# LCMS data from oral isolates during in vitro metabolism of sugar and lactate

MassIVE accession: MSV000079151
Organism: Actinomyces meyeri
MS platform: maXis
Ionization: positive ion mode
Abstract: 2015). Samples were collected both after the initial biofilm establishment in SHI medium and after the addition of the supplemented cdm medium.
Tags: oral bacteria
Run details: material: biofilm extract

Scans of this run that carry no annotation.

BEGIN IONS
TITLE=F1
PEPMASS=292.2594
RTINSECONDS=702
115.961 8
133.065 10
143.036 10
161.062 17
174.138 8
204.072 9
234.116 10
246.227 12
249.181 7
266.067 8
272.244 9
275.241 7
290.250 14
292.262 100
END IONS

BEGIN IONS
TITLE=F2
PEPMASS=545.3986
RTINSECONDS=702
116.050 17
131.052 9
172.112 16
174.002 7
192.963 8
270.970 11
299.010 8
394.967 7
403.264 7
414.974 7
421.359 9
476.071 11
497.254 8
545.400 100
END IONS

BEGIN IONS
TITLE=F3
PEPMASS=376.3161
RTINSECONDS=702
107.962 5
172.112 7
175.032 5
175.146 6
313.206 6
323.181 5
335.219 5
349.257 5
351.190 5
352.243 6
355.267 5
362.767 6
374.301 14
376.317 100
END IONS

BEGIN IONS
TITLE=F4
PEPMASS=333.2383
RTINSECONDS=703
97.104 13
107.087 12
159.124 13
164.156 11
177.156 11
179.071 12
182.004 12
192.008 12
292.258 59
293.264 22
311.921 11
328.281 13
331.259 23
333.239 100
END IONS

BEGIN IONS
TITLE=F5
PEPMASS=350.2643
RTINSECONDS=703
186.016 4
201.165 4
282.280 6
307.201 9
307.270 7
308.210 5
308.263 4
309.219 100
310.218 25
311.229 5
321.716 4
327.227 25
328.239 6
350.265 30
END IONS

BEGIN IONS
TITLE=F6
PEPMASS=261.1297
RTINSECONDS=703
81.899 9
150.141 9
151.037 12
161.133 12
162.980 8
168.083 9
216.085 9
220.117 8
222.183 11
225.082 10
252.943 9
259.098 8
259.201 26
261.130 100
END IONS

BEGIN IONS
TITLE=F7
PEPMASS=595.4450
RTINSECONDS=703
127.111 4
216.094 4
244.201 4
292.258 7
307.272 10
308.270 5
309.217 100
310.219 33
311.225 7
327.230 18
328.230 5
398.177 5
451.815 4
595.445 9
END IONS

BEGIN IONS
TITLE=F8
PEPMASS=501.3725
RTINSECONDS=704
173.079 6
195.098 5
212.159 5
230.972 5
311.318 5
343.763 5
351.048 6
354.315 5
371.105 5
381.109 7
397.220 5
459.270 5
467.689 5
501.373 100
END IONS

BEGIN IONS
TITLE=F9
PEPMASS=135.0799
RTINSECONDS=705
103.050 20
104.037 23
106.062 18
107.071 15
115.055 30
116.053 14
117.070 21
117.959 13
120.058 18
120.083 18
121.088 100
122.088 13
123.064 22
135.082 21
END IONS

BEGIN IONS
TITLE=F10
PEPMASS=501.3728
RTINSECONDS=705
150.125 7
155.100 10
162.985 8
213.108 8
223.038 10
255.255 8
279.284 9
371.246 10
426.309 8
457.207 8
461.296 7
482.288 7
485.352 8
501.375 100
END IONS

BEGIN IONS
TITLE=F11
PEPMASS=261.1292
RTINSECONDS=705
109.105 8
115.963 9
137.138 10
149.139 8
151.027 8
156.138 8
172.119 8
206.953 9
219.126 8
220.980 12
258.131 9
259.090 9
259.205 8
261.129 100
END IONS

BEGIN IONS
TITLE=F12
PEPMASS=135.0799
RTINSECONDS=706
91.053 13
93.054 19
107.085 17
115.054 13
119.072 13
120.079 16
121.059 18
121.087 100
132.081 16
END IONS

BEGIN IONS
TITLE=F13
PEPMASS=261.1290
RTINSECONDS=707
107.083 13
121.098 12
151.042 9
165.029 15
172.020 11
177.129 10
178.887 9
179.964 9
194.942 11
219.088 13
259.204 11
259.242 10
259.274 11
261.131 100
END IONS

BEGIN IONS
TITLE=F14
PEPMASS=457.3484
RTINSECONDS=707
189.162 7
251.148 7
254.156 9
264.272 8
267.182 7
333.211 6
353.027 6
365.962 7
367.227 7
396.145 10
399.194 7
409.269 6
425.144 7
457.350 100
END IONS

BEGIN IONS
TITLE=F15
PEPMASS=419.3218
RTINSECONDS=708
119.100 12
129.057 12
135.004 18
140.139 14
215.123 13
241.033 11
250.155 10
254.252 11
287.887 12
364.222 17
385.257 16
399.298 16
399.763 10
419.323 100
END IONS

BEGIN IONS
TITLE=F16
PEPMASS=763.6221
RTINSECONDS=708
184.069 11
184.112 4
269.209 4
282.280 4
393.308 100
394.315 38
395.308 5
412.144 6
416.146 4
419.258 4
434.280 4
477.329 5
478.144 6
760.404 4
END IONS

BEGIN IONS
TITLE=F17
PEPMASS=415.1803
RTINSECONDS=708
107.965 18
116.053 18
154.939 17
173.119 17
186.160 17
251.956 18
283.219 17
339.237 17
342.259 18
353.121 21
373.909 21
391.230 24
413.321 100
415.180 40
END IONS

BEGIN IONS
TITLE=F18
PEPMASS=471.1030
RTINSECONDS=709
105.069 15
106.070 15
116.052 36
144.082 14
167.993 15
171.100 15
172.116 49
240.272 30
255.217 17
283.274 47
352.296 20
412.317 24
427.332 14
471.104 100
END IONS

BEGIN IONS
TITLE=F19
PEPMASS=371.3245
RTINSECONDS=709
244.136 7
282.279 100
283.281 37
310.238 8
319.997 6
324.323 7
337.248 7
351.004 7
351.250 6
355.083 7
358.007 7
369.219 7
369.261 25
369.296 30
END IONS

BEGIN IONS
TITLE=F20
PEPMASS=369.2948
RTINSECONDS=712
159.971 6
205.162 6
309.214 7
310.310 36
311.314 13
317.197 8
324.363 7
327.233 10
329.240 12
330.245 10
336.080 6
346.229 11
367.229 9
369.296 100
END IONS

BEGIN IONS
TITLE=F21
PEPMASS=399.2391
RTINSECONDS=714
172.115 7
217.106 4
319.191 6
321.207 7
337.210 9
338.205 4
339.217 12
357.236 7
369.216 5
381.233 5
382.230 6
383.230 5
397.330 5
399.242 100
END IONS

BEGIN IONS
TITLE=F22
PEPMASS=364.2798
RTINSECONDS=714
97.065 7
147.120 8
151.106 12
207.183 7
282.281 9
298.277 11
313.126 17
334.260 16
342.164 11
343.152 8
347.328 12
348.338 8
362.238 10
364.281 100
END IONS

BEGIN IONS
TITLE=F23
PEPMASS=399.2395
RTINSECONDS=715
123.018 5
172.119 19
173.116 5
245.080 6
267.133 5
272.255 5
301.171 5
321.211 9
321.262 7
339.222 20
357.232 8
381.232 13
387.255 6
399.242 100
END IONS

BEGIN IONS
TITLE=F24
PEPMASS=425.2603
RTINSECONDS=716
101.006 5
282.031 6
301.217 5
303.099 6
334.313 5
357.236 5
382.136 6
383.253 10
384.267 9
385.332 5
403.261 6
422.329 5
423.376 8
425.261 100
END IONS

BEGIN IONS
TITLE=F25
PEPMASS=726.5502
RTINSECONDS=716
172.114 30
366.266 85
381.228 32
384.276 55
385.282 27
399.194 40
399.240 73
399.292 20
400.241 42
412.275 100
414.306 18
417.253 28
678.601 23
680.557 25
END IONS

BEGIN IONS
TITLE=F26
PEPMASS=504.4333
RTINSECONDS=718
184.234 17
310.305 22
340.781 24
347.290 69
347.797 49
348.299 18
353.226 20
356.300 35
356.798 22
366.267 62
372.271 20
384.279 20
464.106 18
504.436 100
END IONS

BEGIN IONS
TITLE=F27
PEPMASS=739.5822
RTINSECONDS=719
310.310 15
354.263 25
366.268 100
367.272 39
384.278 58
385.283 18
409.271 15
410.264 16
411.253 18
412.272 50
413.276 18
414.269 27
417.277 19
739.581 84
END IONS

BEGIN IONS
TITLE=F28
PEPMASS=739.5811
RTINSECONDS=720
336.251 12
350.304 13
354.266 16
366.271 86
367.271 30
384.277 54
385.287 20
410.257 18
412.273 66
413.268 32
414.275 17
417.282 15
693.580 15
739.587 100
END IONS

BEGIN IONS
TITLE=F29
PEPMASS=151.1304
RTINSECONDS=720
120.081 8
134.096 42
135.105 100
136.108 15
137.112 3
151.131 34
END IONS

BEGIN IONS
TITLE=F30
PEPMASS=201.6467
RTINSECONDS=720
96.081 79
96.942 84
97.991 100
118.065 65
128.962 69
140.951 78
158.823 54
159.018 44
162.130 71
173.053 71
184.135 96
185.111 59
192.797 51
193.149 91
END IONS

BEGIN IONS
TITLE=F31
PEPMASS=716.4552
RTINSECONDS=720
172.115 19
293.107 12
328.320 13
331.868 12
350.300 32
386.276 13
388.312 12
389.300 11
391.262 12
393.058 38
410.305 15
678.612 15
679.594 18
716.459 100
END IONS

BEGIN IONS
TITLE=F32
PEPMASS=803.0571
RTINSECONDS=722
116.053 14
172.115 67
173.120 10
184.074 10
432.996 100
433.997 16
434.993 37
435.995 9
471.106 19
473.101 17
473.304 5
474.106 5
475.318 8
477.335 5
END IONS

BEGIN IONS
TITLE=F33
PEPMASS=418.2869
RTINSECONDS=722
123.124 9
135.078 9
172.114 10
228.023 10
284.282 8
321.138 11
350.302 100
351.308 19
352.308 11
358.222 8
386.744 10
389.798 9
397.308 10
416.299 17
END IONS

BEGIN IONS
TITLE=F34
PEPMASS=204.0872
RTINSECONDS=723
114.036 7
118.066 13
128.142 22
130.070 15
140.137 7
148.027 8
154.966 8
160.112 11
162.036 8
180.132 8
185.129 8
186.133 7
193.112 7
204.087 100
END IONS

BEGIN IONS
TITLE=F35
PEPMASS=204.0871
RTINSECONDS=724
128.145 23
130.068 13
146.010 14
147.826 9
148.032 12
150.021 9
160.954 9
161.950 11
162.043 8
170.952 12
175.117 9
186.130 14
204.086 100
END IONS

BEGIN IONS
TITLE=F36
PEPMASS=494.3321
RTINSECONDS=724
135.004 5
141.072 6
147.099 6
172.116 10
180.087 6
202.078 9
212.065 10
305.252 5
325.288 8
339.289 6
434.303 8
436.302 6
470.970 6
494.335 100
END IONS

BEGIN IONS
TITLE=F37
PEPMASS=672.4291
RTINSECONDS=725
269.127 4
269.238 5
345.103 4
345.156 4
345.270 4
350.300 17
351.307 5
352.291 4
381.252 7
393.054 4
530.907 6
631.147 5
670.498 6
672.432 100
END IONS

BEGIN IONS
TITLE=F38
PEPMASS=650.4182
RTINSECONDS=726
205.196 2
322.272 2
323.271 2
327.222 2
337.265 2
350.264 6
350.302 6
351.304 2
496.584 2
631.012 2
647.443 2
647.951 2
648.452 3
650.420 100
END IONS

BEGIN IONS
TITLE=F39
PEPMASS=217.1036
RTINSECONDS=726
107.085 8
117.070 8
133.926 8
159.091 6
173.126 12
177.119 10
183.098 10
185.148 8
186.129 12
195.145 8
197.135 9
198.103 11
215.158 6
217.105 100
END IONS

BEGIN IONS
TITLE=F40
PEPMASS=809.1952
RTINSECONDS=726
116.053 25
140.144 20
172.115 53
173.120 11
184.073 28
432.999 11
433.996 18
434.992 38
435.995 19
436.989 14
439.130 100
440.137 30
441.132 42
442.131 19
END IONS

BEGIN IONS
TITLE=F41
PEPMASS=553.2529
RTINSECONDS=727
109.101 11
158.963 10
195.048 13
247.168 11
295.175 11
419.178 14
445.287 34
513.092 11
529.221 12
550.315 29
550.624 11
551.316 39
551.630 13
553.257 100
END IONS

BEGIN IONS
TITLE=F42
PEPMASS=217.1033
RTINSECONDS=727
103.052 6
109.101 5
111.116 10
131.083 9
134.095 7
139.006 6
151.040 4
163.110 9
177.121 11
194.007 5
205.139 7
210.132 5
215.176 8
217.106 100
END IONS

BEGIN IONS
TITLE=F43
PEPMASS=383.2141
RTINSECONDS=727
116.052 18
167.993 5
172.115 94
173.118 11
174.113 7
255.158 3
341.242 3
383.215 100
END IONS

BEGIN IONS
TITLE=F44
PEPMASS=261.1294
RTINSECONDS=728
119.090 11
135.078 12
135.113 12
159.118 11
162.069 11
172.116 10
180.020 11
200.100 11
202.069 10
203.135 15
232.089 12
246.081 9
248.123 11
261.131 100
END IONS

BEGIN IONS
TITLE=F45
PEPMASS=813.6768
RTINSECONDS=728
116.055 9
118.050 7
140.142 14
172.115 31
184.073 100
185.074 7
234.046 7
287.025 6
383.215 16
385.219 11
439.133 38
440.138 12
441.130 29
813.680 32
END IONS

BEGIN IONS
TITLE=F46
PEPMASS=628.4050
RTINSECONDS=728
156.137 4
172.115 6
185.053 2
232.078 2
287.234 3
337.266 2
343.261 3
361.237 2
471.103 2
486.831 3
489.852 2
625.923 2
626.265 2
628.408 100
END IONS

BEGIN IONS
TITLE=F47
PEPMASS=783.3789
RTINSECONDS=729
116.052 24
156.138 72
172.115 85
184.074 11
383.213 22
419.328 16
423.157 91
424.156 25
425.151 54
425.288 11
426.156 12
439.132 23
441.133 12
783.382 100
END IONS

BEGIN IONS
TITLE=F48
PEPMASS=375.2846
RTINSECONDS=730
116.051 6
168.003 8
172.115 18
175.051 6
180.071 6
202.033 7
246.080 7
262.019 6
335.250 6
337.237 6
366.236 6
373.247 11
373.754 6
375.285 100
END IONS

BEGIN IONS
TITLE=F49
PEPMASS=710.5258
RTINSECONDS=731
116.052 16
117.049 4
172.115 50
173.117 9
335.250 14
336.261 3
383.215 100
384.217 18
385.210 10
397.221 4
399.193 20
400.192 5
END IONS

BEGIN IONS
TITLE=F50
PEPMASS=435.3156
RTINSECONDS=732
91.049 8
157.097 13
184.076 11
202.086 12
228.107 9
232.086 9
251.151 9
379.319 13
397.219 17
413.811 9
415.235 16
417.353 9
433.281 10
435.318 100
END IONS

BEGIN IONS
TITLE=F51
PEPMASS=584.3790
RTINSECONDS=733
133.086 3
156.138 2
175.153 2
335.257 3
346.769 2
380.965 2
426.826 2
457.305 2
476.293 2
554.331 2
574.382 2
581.368 3
582.459 2
584.382 100
END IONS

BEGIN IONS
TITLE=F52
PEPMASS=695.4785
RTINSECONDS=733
116.051 24
172.115 78
173.118 9
335.256 27
336.260 19
381.242 5
383.215 100
383.316 5
384.217 24
385.212 7
386.210 5
399.210 18
637.298 5
659.280 5
END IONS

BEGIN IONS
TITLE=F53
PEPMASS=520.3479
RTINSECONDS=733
144.145 12
150.131 30
156.137 11
218.967 13
270.307 11
275.161 12
278.054 11
314.072 12
335.252 18
399.218 12
460.328 12
478.342 12
480.349 12
520.350 100
END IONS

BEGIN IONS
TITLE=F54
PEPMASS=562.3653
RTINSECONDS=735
189.136 3
196.115 4
283.270 2
298.192 3
339.672 2
347.088 2
399.213 3
407.226 2
494.846 2
559.420 7
560.282 3
560.417 10
560.830 2
562.368 100
END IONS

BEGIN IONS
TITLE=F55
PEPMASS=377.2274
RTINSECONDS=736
100.074 4
147.117 4
156.137 100
157.142 10
172.115 6
174.038 3
174.120 4
189.173 4
191.176 3
264.275 3
356.147 5
359.092 4
360.307 3
377.227 19
END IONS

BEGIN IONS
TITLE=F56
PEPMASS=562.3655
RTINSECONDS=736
166.138 3
196.110 4
231.919 3
256.269 7
257.264 2
324.204 6
399.207 3
535.866 3
546.389 3
559.421 18
559.883 3
560.275 5
560.424 7
562.365 100
END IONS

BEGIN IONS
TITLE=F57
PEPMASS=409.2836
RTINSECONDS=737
148.131 5
163.018 5
169.026 6
184.074 23
185.073 8
233.067 5
264.271 10
310.305 8
364.182 7
364.893 5
377.225 5
389.287 5
407.322 46
409.284 100
END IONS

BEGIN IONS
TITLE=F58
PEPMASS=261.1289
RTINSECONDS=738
135.078 6
143.980 8
157.101 6
161.052 7
186.035 10
196.116 7
203.139 14
203.171 7
213.893 5
238.150 6
244.027 6
249.133 7
259.140 9
261.129 100
END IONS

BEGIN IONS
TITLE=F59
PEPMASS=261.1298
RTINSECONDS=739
143.083 7
149.026 8
189.158 7
191.178 6
197.921 7
204.148 7
206.084 6
216.155 6
222.179 7
246.133 6
248.136 9
259.133 7
259.242 7
261.131 100
END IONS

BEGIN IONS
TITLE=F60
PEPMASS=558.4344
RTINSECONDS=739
150.124 7
155.078 7
196.111 13
256.263 100
257.268 18
275.208 8
290.140 7
291.049 8
304.174 8
391.261 8
478.275 7
492.331 8
516.221 7
558.435 96
END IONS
